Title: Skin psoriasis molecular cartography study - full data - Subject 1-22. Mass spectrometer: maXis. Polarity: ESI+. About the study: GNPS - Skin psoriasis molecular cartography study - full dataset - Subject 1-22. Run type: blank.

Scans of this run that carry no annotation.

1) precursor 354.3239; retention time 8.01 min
DOMINANT (>50%) | 331.303
MAJOR (15-50%) | 332.304	313.297
MINOR (4-15%) | 349.312	314.297	99.065	131.090	334.309	147.082	161.100

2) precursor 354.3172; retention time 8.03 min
DOMINANT (>50%) | 331.305	354.319
MAJOR (15-50%) | 332.305	313.290
MINOR (4-15%) | 349.320	117.075	131.086	113.082	139.153	97.105

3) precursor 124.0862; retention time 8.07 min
DOMINANT (>50%) | 124.087
TRACE (<4%) | 97.076

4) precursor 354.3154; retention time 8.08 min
DOMINANT (>50%) | 331.305	354.319
MAJOR (15-50%) | 332.304	313.299	131.088
MINOR (4-15%) | 117.073	99.062	349.310	239.229	102.044

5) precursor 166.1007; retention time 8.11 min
DOMINANT (>50%) | 166.098
MINOR (4-15%) | 124.087	80.949

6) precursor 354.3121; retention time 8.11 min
DOMINANT (>50%) | 331.303
MAJOR (15-50%) | 332.305	313.294	349.314
MINOR (4-15%) | 314.289	333.301	131.090	117.071	138.059	252.269

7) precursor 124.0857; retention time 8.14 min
DOMINANT (>50%) | 124.087
MINOR (4-15%) | 123.092	124.039
TRACE (<4%) | 124.478

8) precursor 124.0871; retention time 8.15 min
DOMINANT (>50%) | 124.086
MINOR (4-15%) | 124.037	123.091
TRACE (<4%) | 123.983

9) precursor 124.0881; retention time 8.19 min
DOMINANT (>50%) | 124.088
TRACE (<4%) | 84.045

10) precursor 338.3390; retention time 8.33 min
DOMINANT (>50%) | 291.180	322.319	121.108	279.166	293.077	97.098	125.127	156.130	321.317	149.132

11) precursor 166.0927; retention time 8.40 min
DOMINANT (>50%) | 124.086
MAJOR (15-50%) | 120.082

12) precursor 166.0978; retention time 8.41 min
DOMINANT (>50%) | 166.098
MINOR (4-15%) | 124.085	125.079	126.068

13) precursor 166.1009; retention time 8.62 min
DOMINANT (>50%) | 166.098
MAJOR (15-50%) | 124.089
MINOR (4-15%) | 125.071
TRACE (<4%) | 108.062	107.060

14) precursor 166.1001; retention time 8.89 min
DOMINANT (>50%) | 166.098
MINOR (4-15%) | 124.087	125.069	151.015
TRACE (<4%) | 148.091

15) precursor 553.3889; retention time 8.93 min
DOMINANT (>50%) | 553.391
MAJOR (15-50%) | 313.182	550.630	314.190	551.647
MINOR (4-15%) | 551.384	386.182	551.272	319.232	311.135

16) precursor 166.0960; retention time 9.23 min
DOMINANT (>50%) | 166.097
MAJOR (15-50%) | 124.087
TRACE (<4%) | 125.090	124.142

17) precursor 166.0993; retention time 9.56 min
DOMINANT (>50%) | 166.098
MINOR (4-15%) | 124.086	125.070
TRACE (<4%) | 107.059

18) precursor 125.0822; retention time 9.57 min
DOMINANT (>50%) | 124.087
MAJOR (15-50%) | 125.089
MINOR (4-15%) | 125.073

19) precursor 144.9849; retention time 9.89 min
DOMINANT (>50%) | 121.968	144.983
MINOR (4-15%) | 122.975	116.974	85.038
